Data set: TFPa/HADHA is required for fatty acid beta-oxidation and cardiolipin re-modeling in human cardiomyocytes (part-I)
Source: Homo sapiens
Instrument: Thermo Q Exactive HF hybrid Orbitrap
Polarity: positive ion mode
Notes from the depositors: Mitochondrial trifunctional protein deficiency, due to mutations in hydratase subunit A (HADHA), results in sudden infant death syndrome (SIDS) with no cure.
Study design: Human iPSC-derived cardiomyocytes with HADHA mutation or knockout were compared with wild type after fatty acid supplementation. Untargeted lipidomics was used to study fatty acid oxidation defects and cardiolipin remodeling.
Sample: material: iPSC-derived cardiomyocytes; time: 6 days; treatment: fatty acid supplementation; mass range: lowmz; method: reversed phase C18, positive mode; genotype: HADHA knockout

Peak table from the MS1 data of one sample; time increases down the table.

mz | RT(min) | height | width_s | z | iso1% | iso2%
324.217 | 11.02 | 1.1e6 | 17 | - | - | -
986.823 | 11.02 | 6.1e5 | 9 | 1 | 39 | -
216.923 | 11.02 | 4.9e5 | 9 | - | - | -
436.342 | 11.02 | 3.0e5 | 9 | - | - | -
149.031 | 11.02 | 2.7e5 | 4 | - | - | -
198.177 | 11.02 | 2.5e5 | 3 | 1 | 21 | -
579.293 | 11.02 | 2.4e5 | 6 | - | - | -
1006.879 | 11.03 | 1.4e6 | 7 | 1 | 67 | 27
1011.835 | 11.03 | 5.0e5 | 4 | 1 | 67 | 25
226.951 | 11.03 | 3.9e5 | 11 | - | - | -
149.016 | 11.03 | 2.7e5 | 10 | - | - | -
227.206 | 11.03 | 2.3e5 | 7 | - | - | -
239.225 | 11.03 | 2.0e5 | 3 | - | - | -
225.209 | 11.04 | 6.3e5 | 15 | - | - | -
891.777 | 11.05 | 5.5e5 | 8 | 1 | 62 | -
464.373 | 11.05 | 3.7e5 | 11 | - | - | -
214.954 | 11.05 | 2.0e5 | 10 | - | - | -
947.803 | 11.05 | 1.8e5 | 2 | - | - | -
132.138 | 11.06 | 9.6e5 | 17 | - | - | -
214.105 | 11.06 | 4.4e5 | 14 | - | - | -
226.217 | 11.06 | 2.1e5 | 2 | - | - | -
917.791 | 11.07 | 3.8e5 | 4 | 1 | 72 | -
912.838 | 11.07 | 2.3e6 | 5 | 1 | 64 | 22
886.822 | 11.07 | 2.0e6 | 7 | 1 | 64 | -
942.848 | 11.07 | 8.0e5 | 5 | 1 | 57 | 24
1032.896 | 11.07 | 3.8e5 | 7 | 1 | 74 | -
938.901 | 11.07 | 3.3e5 | 6 | - | - | -
909.864 | 11.07 | 2.9e5 | 5 | - | - | -
969.866 | 11.07 | 2.2e5 | 3 | - | - | -
915.715 | 11.07 | 2.1e5 | 6 | - | - | -
899.746 | 11.08 | 5.5e5 | 7 | 1 | 46 | -
873.731 | 11.08 | 2.0e5 | 2 | - | - | -
942.735 | 11.09 | 2.1e5 | 4 | - | - | -
214.080 | 11.09 | 1.3e6 | 8 | - | - | -
214.101 | 11.09 | 1.0e6 | 14 | - | - | -
214.071 | 11.09 | 2.8e5 | 6 | - | - | -
936.892 | 11.10 | 1.4e6 | 6 | 1 | 68 | -
934.879 | 11.10 | 1.0e6 | 6 | 1 | 59 | -
304.209 | 11.10 | 4.2e5 | 4 | - | - | -
968.864 | 11.10 | 2.2e5 | 7 | - | - | -
989.930 | 11.11 | 1.7e6 | 6 | 1 | 41 | -
219.700 | 11.11 | 1.6e6 | 5 | 2 | 19 | -
579.534 | 11.11 | 1.3e6 | 5 | 1 | 49 | -
908.850 | 11.11 | 1.1e6 | 6 | - | - | -
219.951 | 11.11 | 1.0e6 | 5 | - | - | -
964.917 | 11.11 | 1.0e6 | 6 | 1 | 13 | -
219.707 | 11.11 | 1.0e6 | 5 | 2 | 17 | -
605.550 | 11.11 | 9.1e5 | 5 | 1 | 39 | -
551.503 | 11.11 | 7.8e5 | 7 | - | - | -
226.211 | 11.11 | 7.4e5 | 5 | 2 | 16 | -
226.455 | 11.11 | 7.1e5 | 5 | - | - | -
879.921 | 11.11 | 6.8e5 | 4 | - | - | -
219.958 | 11.11 | 6.3e5 | 5 | - | - | -
905.942 | 11.11 | 6.2e5 | 3 | - | - | -
961.897 | 11.11 | 6.1e5 | 5 | - | - | -
125.107 | 11.11 | 5.6e5 | 39 | - | - | -
213.196 | 11.11 | 5.5e5 | 5 | - | - | -
920.862 | 11.11 | 5.3e5 | 6 | 1 | 59 | -
226.462 | 11.11 | 5.1e5 | 4 | - | - | -
879.720 | 11.11 | 4.6e5 | 3 | - | - | -
879.900 | 11.11 | 4.5e5 | 4 | - | - | -
926.764 | 11.11 | 3.8e5 | 5 | - | - | -
941.731 | 11.11 | 3.6e5 | 6 | - | - | -
977.920 | 11.11 | 3.6e5 | 4 | - | - | -
213.203 | 11.11 | 3.5e5 | 5 | - | - | -
213.448 | 11.11 | 3.3e5 | 4 | - | - | -
968.749 | 11.11 | 3.3e5 | 4 | - | - | -
194.117 | 11.11 | 3.1e5 | 3 | - | - | -
190.050 | 11.11 | 2.4e5 | 4 | - | - | -
226.706 | 11.11 | 2.3e5 | 5 | - | - | -
213.453 | 11.11 | 1.9e5 | 3 | - | - | -
963.913 | 11.13 | 2.3e6 | 6 | - | - | -
214.102 | 11.13 | 1.0e6 | 7 | - | - | -
164.136 | 11.13 | 4.4e5 | 25 | - | - | -
142.004 | 11.13 | 3.7e5 | 2 | - | - | -
988.926 | 11.14 | 2.4e6 | 6 | - | - | -
1000.927 | 11.14 | 1.5e6 | 5 | 1 | 74 | 27
976.918 | 11.14 | 1.4e6 | 6 | - | - | -
226.204 | 11.14 | 1.1e6 | 5 | - | - | -
577.519 | 11.14 | 9.5e5 | 6 | 1 | 53 | -
960.895 | 11.14 | 8.3e5 | 5 | - | - | -
1014.943 | 11.14 | 6.5e5 | 6 | 1 | 63 | -
925.761 | 11.14 | 4.7e5 | 6 | - | - | -
986.908 | 11.14 | 2.8e5 | 3 | - | - | -
860.807 | 11.14 | 2.1e6 | 5 | 1 | 68 | -
808.775 | 11.14 | 1.3e6 | 4 | 1 | 67 | -
232.708 | 11.14 | 3.2e5 | 6 | - | - | -
951.771 | 11.14 | 3.0e5 | 3 | 1 | 50 | -
247.167 | 11.14 | 2.9e5 | 9 | - | - | -
991.937 | 11.14 | 2.4e5 | 3 | - | - | -
938.855 | 11.15 | 5.6e5 | 5 | 1 | 70 | -
603.535 | 11.15 | 3.6e5 | 4 | - | - | -
158.154 | 11.15 | 3.0e5 | 4 | - | - | -
967.746 | 11.15 | 2.6e5 | 4 | - | - | -
911.793 | 11.16 | 1.1e6 | 6 | 1 | 17 | -
946.877 | 11.16 | 3.6e5 | 6 | - | - | -
240.269 | 11.16 | 2.8e5 | 3 | - | - | -
935.804 | 11.16 | 2.5e6 | 8 | 1 | 58 | 20
839.747 | 11.16 | 7.3e5 | 4 | 1 | 77 | -
813.730 | 11.16 | 3.9e5 | 3 | 1 | 60 | -
166.098 | 11.17 | 2.2e5 | 7 | - | - | -
865.762 | 11.18 | 6.2e5 | 3 | 1 | 57 | -
214.072 | 11.18 | 3.4e5 | 4 | - | - | -
149.016 | 11.18 | 2.5e5 | 6 | - | - | -
130.153 | 11.18 | 2.5e5 | 3 | - | - | -
214.032 | 11.18 | 1.8e5 | 3 | - | - | -
135.084 | 11.19 | 5.7e5 | 9 | - | - | -
752.749 | 11.19 | 3.4e5 | 4 | 1 | 45 | -
917.792 | 11.19 | 2.7e5 | 5 | - | - | -
943.808 | 11.19 | 1.9e5 | 3 | 1 | 42 | -
892.781 | 11.19 | 2.2e5 | 4 | - | - | -
436.342 | 11.20 | 2.4e5 | 6 | - | - | -
132.138 | 11.21 | 9.6e5 | 15 | - | - | -
727.637 | 11.21 | 6.9e5 | 4 | 1 | 45 | -
279.145 | 11.21 | 4.1e5 | 14 | - | - | -
480.396 | 11.21 | 2.6e5 | 13 | - | - | -
214.147 | 11.21 | 2.0e5 | 4 | - | - | -
722.681 | 11.22 | 2.0e6 | 4 | 1 | 54 | 15
369.352 | 11.22 | 1.4e6 | 5 | 1 | 34 | -
891.778 | 11.22 | 3.5e5 | 5 | - | - | -
419.316 | 11.22 | 1.8e5 | 6 | - | - | -
987.835 | 11.24 | 6.8e5 | 8 | 1 | 69 | 24
129.102 | 11.24 | 6.6e5 | 34 | - | - | -
135.084 | 11.24 | 5.7e5 | 6 | - | - | -
1027.946 | 11.24 | 4.4e5 | 6 | 1 | 38 | -
1040.957 | 11.24 | 3.3e5 | 7 | 1 | 94 | -
149.030 | 11.24 | 2.4e5 | 6 | - | - | -
961.820 | 11.24 | 2.1e6 | 8 | 1 | 62 | 23
907.889 | 11.24 | 1.7e6 | 4 | 1 | 29 | -
880.869 | 11.24 | 1.6e6 | 5 | - | - | -
589.556 | 11.24 | 1.2e6 | 4 | 1 | 43 | 15
920.901 | 11.24 | 1.1e6 | 5 | - | - | -
577.519 | 11.24 | 7.5e5 | 4 | 1 | 40 | -
551.504 | 11.24 | 6.5e5 | 5 | 1 | 46 | -
895.888 | 11.24 | 4.6e5 | 5 | - | - | -
918.847 | 11.24 | 3.2e5 | 7 | - | - | -
882.876 | 11.24 | 2.9e5 | 4 | - | - | -
1052.958 | 11.24 | 2.9e5 | 4 | 1 | 61 | -
922.907 | 11.24 | 1.9e5 | 5 | - | - | -
432.238 | 11.24 | 1.8e5 | 12 | - | - | -
815.747 | 11.25 | 2.5e6 | 6 | 1 | 61 | 22
819.781 | 11.25 | 1.1e6 | 5 | 1 | 60 | 20
793.765 | 11.25 | 8.4e5 | 4 | 1 | 64 | 21
845.796 | 11.25 | 4.6e5 | 4 | 1 | 56 | -
857.736 | 11.25 | 3.7e5 | 4 | 1 | 66 | -
209.198 | 11.25 | 2.4e5 | 3 | - | - | -
899.721 | 11.25 | 2.1e5 | 3 | 1 | 79 | -
1026.943 | 11.26 | 5.5e5 | 9 | - | - | -
977.793 | 11.26 | 2.2e5 | 4 | 1 | 35 | -
906.885 | 11.26 | 2.3e6 | 5 | - | - | -
889.839 | 11.26 | 1.1e6 | 6 | 1 | 46 | 18
881.873 | 11.26 | 8.8e5 | 4 | - | - | -
921.904 | 11.26 | 7.1e5 | 5 | - | - | -
894.884 | 11.26 | 6.1e5 | 5 | - | - | -
946.917 | 11.26 | 5.1e5 | 5 | 1 | 68 | 22
892.830 | 11.26 | 5.0e5 | 8 | 1 | 56 | -
892.870 | 11.26 | 3.4e5 | 5 | 1 | 65 | -
932.901 | 11.27 | 1.0e6 | 7 | 1 | 63 | 28
1008.895 | 11.27 | 7.1e5 | 7 | 1 | 80 | 45
304.210 | 11.27 | 2.8e5 | 2 | - | - | -
325.220 | 11.27 | 2.2e5 | 10 | - | - | -
919.850 | 11.27 | 2.0e5 | 5 | - | - | -
960.878 | 11.27 | 1.9e5 | 3 | - | - | -
130.164 | 11.29 | 3.6e5 | 24 | - | - | -
939.857 | 11.29 | 3.3e5 | 4 | - | - | -
218.085 | 11.29 | 2.4e5 | 5 | - | - | -
170.096 | 11.29 | 3.2e5 | 15 | - | - | -
149.030 | 11.29 | 2.4e5 | 8 | - | - | -
866.817 | 11.30 | 2.4e5 | 4 | 1 | 62 | -
917.793 | 11.31 | 3.7e5 | 6 | 1 | 76 | -
338.233 | 11.32 | 7.1e5 | 24 | - | - | -
225.209 | 11.32 | 6.9e5 | 26 | - | - | -
151.028 | 11.32 | 3.0e5 | 18 | - | - | -
450.358 | 11.32 | 2.2e5 | 3 | - | - | -
232.120 | 11.33 | 1.1e6 | 37 | - | - | -
532.440 | 11.33 | 3.4e5 | 19 | - | - | -
130.153 | 11.33 | 2.9e5 | 11 | - | - | -
130.161 | 11.34 | 7.6e5 | 12 | - | - | -
435.322 | 11.34 | 3.0e5 | 12 | - | - | -
214.109 | 11.34 | 2.5e5 | 6 | - | - | -
214.034 | 11.34 | 2.0e5 | 4 | - | - | -
214.067 | 11.34 | 1.8e5 | 2 | - | - | -
192.138 | 11.34 | 3.6e5 | 25 | - | - | -
239.225 | 11.34 | 2.2e5 | 13 | - | - | -
339.236 | 11.34 | 1.8e5 | 6 | - | - | -
371.316 | 11.35 | 1.8e5 | 8 | - | - | -
211.194 | 11.36 | 8.9e5 | 25 | - | - | -
214.105 | 11.36 | 6.1e5 | 26 | - | - | -
279.182 | 11.36 | 2.0e5 | 3 | - | - | -
324.217 | 11.37 | 1.0e6 | 25 | - | - | -
317.115 | 11.37 | 5.6e5 | 15 | - | - | -
691.418 | 11.37 | 1.9e5 | 7 | - | - | -
888.838 | 11.37 | 1.5e6 | 4 | - | - | -
352.248 | 11.37 | 1.2e6 | 27 | - | - | -
893.793 | 11.37 | 1.1e6 | 4 | 1 | 48 | 18
135.084 | 11.37 | 5.5e5 | 7 | - | - | -
187.058 | 11.37 | 5.1e5 | 25 | - | - | -
265.144 | 11.37 | 3.9e5 | 25 | - | - | -
1013.849 | 11.37 | 3.0e5 | 6 | 1 | 64 | -
1034.910 | 11.37 | 2.7e5 | 7 | 1 | 86 | -
192.074 | 11.37 | 2.3e5 | 4 | - | - | -
750.558 | 11.37 | 2.1e5 | 8 | - | - | -
984.931 | 11.37 | 1.8e5 | 4 | - | - | -
254.824 | 11.37 | 1.8e5 | 8 | - | - | -
493.408 | 11.38 | 4.6e5 | 25 | - | - | -
464.373 | 11.38 | 3.9e5 | 25 | 1 | 46 | -
436.342 | 11.38 | 3.2e5 | 10 | 1 | 40 | -
210.084 | 11.38 | 2.2e5 | 5 | - | - | -
206.894 | 11.38 | 1.8e5 | 7 | - | - | -
914.854 | 11.39 | 1.5e6 | 6 | 1 | 67 | 22
919.809 | 11.39 | 1.0e6 | 5 | 1 | 71 | 22
213.191 | 11.39 | 3.6e5 | 16 | - | - | -
279.174 | 11.39 | 3.1e5 | 6 | - | - | -
958.919 | 11.39 | 2.5e5 | 3 | 1 | 71 | -
766.765 | 11.39 | 2.4e5 | 4 | 1 | 63 | -
579.293 | 11.39 | 3.3e5 | 8 | - | - | -
985.934 | 11.39 | 1.9e5 | 3 | - | - | -
323.197 | 11.40 | 6.3e5 | 24 | 1 | 20 | -
353.252 | 11.40 | 2.8e5 | 18 | - | - | -
227.206 | 11.40 | 2.5e5 | 8 | - | - | -
256.821 | 11.40 | 2.3e5 | 4 | - | - | -
213.230 | 11.42 | 2.3e5 | 4 | - | - | -
214.102 | 11.42 | 1.1e6 | 19 | - | - | -
216.095 | 11.42 | 8.8e5 | 49 | - | - | -
160.023 | 11.42 | 5.5e5 | 13 | - | - | -
214.071 | 11.42 | 2.4e5 | 5 | - | - | -
214.109 | 11.43 | 3.0e5 | 9 | - | - | -
130.154 | 11.44 | 2.4e5 | 4 | - | - | -
945.824 | 11.44 | 2.2e5 | 2 | 1 | 55 | -
963.835 | 11.45 | 1.0e6 | 7 | - | - | -
909.859 | 11.45 | 7.2e5 | 5 | - | - | -
1002.942 | 11.45 | 7.1e5 | 5 | 1 | 65 | -
279.141 | 11.45 | 4.4e5 | 25 | - | - | -
940.870 | 11.45 | 4.3e5 | 5 | 1 | 79 | -
1016.958 | 11.45 | 4.1e5 | 4 | 1 | 99 | -
1028.958 | 11.45 | 3.3e5 | 6 | - | - | -
961.891 | 11.45 | 3.0e5 | 4 | - | - | -
149.017 | 11.45 | 2.6e5 | 8 | - | - | -
937.820 | 11.46 | 2.1e6 | 5 | 1 | 63 | 20
886.791 | 11.46 | 1.3e6 | 4 | 1 | 35 | -
990.942 | 11.46 | 7.9e5 | 5 | 1 | 76 | -
883.843 | 11.46 | 6.0e5 | 4 | - | - | -
964.925 | 11.46 | 6.0e5 | 4 | 1 | 57 | -
978.933 | 11.46 | 3.9e5 | 5 | - | - | -
927.777 | 11.46 | 2.6e5 | 5 | - | - | -
962.907 | 11.46 | 2.4e5 | 4 | 1 | 59 | -
952.917 | 11.46 | 2.4e5 | 4 | - | - | -
149.030 | 11.46 | 2.0e5 | 5 | - | - | -
953.791 | 11.46 | 1.9e5 | 3 | - | - | -
988.925 | 11.46 | 1.9e5 | 4 | 1 | 40 | -
1042.972 | 11.47 | 2.6e5 | 5 | - | - | -
301.195 | 11.47 | 2.1e5 | 4 | - | - | -
913.809 | 11.48 | 7.2e5 | 5 | 1 | 21 | -
304.207 | 11.48 | 2.4e5 | 3 | - | - | -
910.863 | 11.48 | 2.1e5 | 2 | - | - | -
885.788 | 11.49 | 2.1e6 | 5 | - | - | -
492.405 | 11.49 | 1.5e6 | 49 | - | - | -
976.927 | 11.49 | 1.2e6 | 5 | 1 | 76 | -
950.911 | 11.49 | 9.8e5 | 5 | 1 | 70 | -
964.837 | 11.49 | 7.1e5 | 6 | 1 | 31 | -
935.875 | 11.49 | 6.4e5 | 5 | 1 | 36 | -
986.902 | 11.49 | 4.6e5 | 8 | 1 | 17 | -
1029.962 | 11.49 | 2.7e5 | 2 | - | - | -
210.058 | 11.49 | 2.3e5 | 20 | - | - | -
901.762 | 11.49 | 2.1e5 | 2 | - | - | -
1004.949 | 11.49 | 1.9e5 | 5 | - | - | -
130.153 | 11.49 | 2.3e5 | 5 | - | - | -
224.201 | 11.49 | 2.1e5 | 18 | - | - | -
135.084 | 11.50 | 5.7e5 | 9 | - | - | -
142.004 | 11.50 | 2.5e5 | 4 | - | - | -
381.283 | 11.52 | 8.7e5 | 27 | - | - | -
889.842 | 11.52 | 4.2e5 | 6 | - | - | -
841.762 | 11.52 | 3.0e5 | 4 | 1 | 69 | -
216.923 | 11.53 | 6.1e5 | 17 | - | - | -
989.850 | 11.53 | 4.1e5 | 5 | 1 | 77 | 33
867.778 | 11.53 | 4.1e5 | 3 | 1 | 85 | -
893.792 | 11.53 | 3.4e5 | 4 | 1 | 56 | -
279.174 | 11.53 | 3.2e5 | 4 | - | - | -
338.342 | 11.53 | 3.0e5 | 3 | - | - | -
218.920 | 11.53 | 2.2e5 | 2 | - | - | -
303.147 | 11.53 | 2.2e5 | 4 | - | - | -
194.118 | 11.53 | 2.1e5 | 2 | - | - | -
226.951 | 11.54 | 4.4e5 | 17 | - | - | -
279.177 | 11.54 | 3.9e5 | 29 | - | - | -
663.454 | 11.54 | 2.3e5 | 4 | - | - | -
579.535 | 11.54 | 1.9e5 | 3 | 1 | 39 | -
214.102 | 11.55 | 1.0e6 | 3 | - | - | -
862.822 | 11.55 | 1.0e6 | 5 | 1 | 80 | -
836.807 | 11.55 | 7.9e5 | 4 | 1 | 52 | -
130.165 | 11.55 | 3.3e5 | 11 | - | - | -
781.785 | 11.55 | 2.3e5 | 3 | - | - | -
214.956 | 11.55 | 1.9e5 | 8 | - | - | -
210.312 | 11.55 | 1.8e5 | 6 | - | - | -
138.091 | 11.56 | 2.6e5 | 6 | - | - | -
780.781 | 11.57 | 4.5e5 | 4 | - | - | -
203.179 | 11.58 | 1.9e6 | 4 | 1 | 11 | -
189.164 | 11.58 | 1.9e6 | 3 | - | - | -
984.895 | 11.58 | 1.7e6 | 8 | 1 | 70 | -
149.132 | 11.58 | 1.7e6 | 4 | - | - | -
217.195 | 11.58 | 1.3e6 | 4 | - | - | -
313.289 | 11.58 | 1.2e6 | 4 | 1 | 20 | -
273.258 | 11.58 | 1.1e6 | 5 | - | - | -
1010.911 | 11.58 | 1.1e6 | 4 | 1 | 66 | -
378.179 | 11.58 | 8.6e5 | 3 | - | - | -
193.195 | 11.58 | 6.2e5 | 3 | - | - | -
271.242 | 11.58 | 6.2e5 | 3 | - | - | -
179.179 | 11.58 | 5.4e5 | 3 | - | - | -
737.694 | 11.58 | 5.2e5 | 6 | - | - | -
261.258 | 11.58 | 5.0e5 | 3 | - | - | -
447.347 | 11.58 | 4.7e5 | 7 | - | - | -
371.316 | 11.58 | 4.0e5 | 7 | - | - | -
809.794 | 11.58 | 3.8e5 | 5 | - | - | -
165.164 | 11.58 | 2.3e5 | 2 | - | - | -
205.080 | 11.58 | 2.3e5 | 5 | - | - | -
181.171 | 11.59 | 2.4e6 | 5 | 2 | 13 | -
257.226 | 11.59 | 2.3e6 | 3 | 1 | 27 | -
707.671 | 11.59 | 2.2e6 | 4 | 1 | 61 | 21
259.242 | 11.59 | 1.6e6 | 3 | 1 | 15 | -
181.176 | 11.59 | 1.4e6 | 5 | 2 | 12 | -
229.195 | 11.59 | 1.4e6 | 3 | 1 | 15 | -
287.273 | 11.59 | 1.3e6 | 6 | 1 | 20 | -
181.422 | 11.59 | 1.2e6 | 6 | - | - | -
247.242 | 11.59 | 1.2e6 | 3 | - | - | -
215.179 | 11.59 | 1.1e6 | 3 | - | - | -
725.624 | 11.59 | 8.0e5 | 6 | - | - | -
745.626 | 11.59 | 7.8e5 | 3 | 1 | 40 | -
360.829 | 11.59 | 7.7e5 | 3 | - | - | -
181.427 | 11.59 | 7.4e5 | 6 | - | - | -
751.707 | 11.59 | 7.2e5 | 5 | - | - | -
301.289 | 11.59 | 7.2e5 | 3 | - | - | -
245.226 | 11.59 | 6.5e5 | 3 | - | - | -
367.335 | 11.59 | 5.8e5 | 2 | - | - | -
163.148 | 11.59 | 5.4e5 | 3 | - | - | -
299.273 | 11.59 | 5.3e5 | 3 | - | - | -
219.211 | 11.59 | 1.5e6 | 4 | - | - | -
133.101 | 11.59 | 1.1e6 | 3 | - | - | -
285.258 | 11.59 | 1.0e6 | 3 | - | - | -
795.778 | 11.59 | 5.5e5 | 3 | - | - | -
159.117 | 11.59 | 3.9e5 | 2 | - | - | -
145.101 | 11.59 | 2.7e5 | 5 | - | - | -
187.148 | 11.59 | 1.9e5 | 3 | - | - | -
233.226 | 11.60 | 1.3e6 | 4 | 1 | 16 | -
205.195 | 11.60 | 1.1e6 | 4 | - | - | -
304.209 | 11.60 | 9.0e5 | 3 | - | - | -
241.195 | 11.60 | 5.2e5 | 4 | - | - | -
249.258 | 11.60 | 2.6e5 | 4 | - | - | -
158.023 | 11.60 | 2.4e5 | 6 | - | - | -
177.164 | 11.60 | 2.3e5 | 3 | - | - | -
201.164 | 11.61 | 6.2e5 | 4 | - | - | -
121.101 | 11.61 | 1.9e5 | 4 | - | - | -
738.701 | 11.62 | 3.4e5 | 6 | - | - | -
131.085 | 11.62 | 3.3e5 | 6 | - | - | -
752.725 | 11.63 | 4.1e5 | 6 | 1 | 35 | -
780.758 | 11.63 | 3.0e5 | 4 | - | - | -
821.795 | 11.64 | 7.1e5 | 3 | 1 | 64 | -
188.055 | 11.64 | 6.9e5 | 49 | - | - | -
369.227 | 11.64 | 4.4e5 | 2 | - | - | -
934.916 | 11.64 | 2.2e6 | 2 | 1 | 53 | 15
869.793 | 11.64 | 1.9e6 | 3 | 1 | 63 | 22
908.900 | 11.64 | 1.6e6 | 3 | 1 | 68 | 15
843.777 | 11.64 | 1.2e6 | 3 | 1 | 58 | -
916.868 | 11.64 | 8.7e5 | 3 | 1 | 59 | -
537.524 | 11.64 | 7.5e5 | 3 | 1 | 29 | -
940.869 | 11.64 | 7.4e5 | 3 | 1 | 78 | -
847.810 | 11.64 | 6.9e5 | 3 | 1 | 78 | -
948.931 | 11.64 | 6.5e5 | 2 | 1 | 70 | -
577.519 | 11.64 | 6.2e5 | 2 | - | - | -
794.774 | 11.64 | 6.0e5 | 7 | - | - | -
808.789 | 11.64 | 5.9e5 | 4 | - | - | -
914.853 | 11.64 | 5.5e5 | 4 | 1 | 56 | -
367.411 | 11.64 | 5.5e5 | 3 | - | - | -
922.916 | 11.64 | 4.7e5 | 3 | 1 | 43 | -
960.933 | 11.64 | 3.8e5 | 2 | - | - | -
896.811 | 11.64 | 3.4e5 | 3 | - | - | -
1037.930 | 11.64 | 2.1e5 | 3 | - | - | -
895.808 | 11.67 | 3.8e5 | 3 | - | - | -
1036.926 | 11.67 | 3.2e5 | 5 | - | - | -
166.098 | 11.67 | 2.3e5 | 6 | - | - | -
213.232 | 11.67 | 1.9e5 | 4 | - | - | -
149.030 | 11.68 | 2.6e5 | 5 | - | - | -
210.314 | 11.68 | 2.0e5 | 3 | - | - | -
208.891 | 11.68 | 1.9e5 | 4 | - | - | -
149.016 | 11.69 | 2.7e5 | 5 | - | - | -
218.920 | 11.70 | 2.2e5 | 7 | - | - | -
216.923 | 11.71 | 5.4e5 | 19 | - | - | -
226.951 | 11.71 | 4.1e5 | 16 | - | - | -
130.153 | 11.72 | 2.7e5 | 5 | - | - | -
224.201 | 11.72 | 2.6e5 | 9 | - | - | -
922.827 | 11.72 | 2.1e5 | 5 | - | - | -
206.894 | 11.72 | 1.9e5 | 7 | - | - | -
214.102 | 11.72 | 1.1e6 | 22 | - | - | -
214.066 | 11.72 | 2.1e5 | 4 | - | - | -
142.996 | 11.73 | 2.2e5 | 3 | - | - | -
794.796 | 11.74 | 3.0e5 | 5 | 1 | 68 | -
214.953 | 11.74 | 2.4e5 | 5 | - | - | -
213.232 | 11.74 | 2.4e5 | 4 | - | - | -
158.154 | 11.74 | 2.3e5 | 12 | - | - | -
942.886 | 11.74 | 5.3e5 | 6 | 1 | 72 | 35
383.367 | 11.74 | 3.4e5 | 4 | - | - | -
921.824 | 11.74 | 3.2e5 | 6 | - | - | -
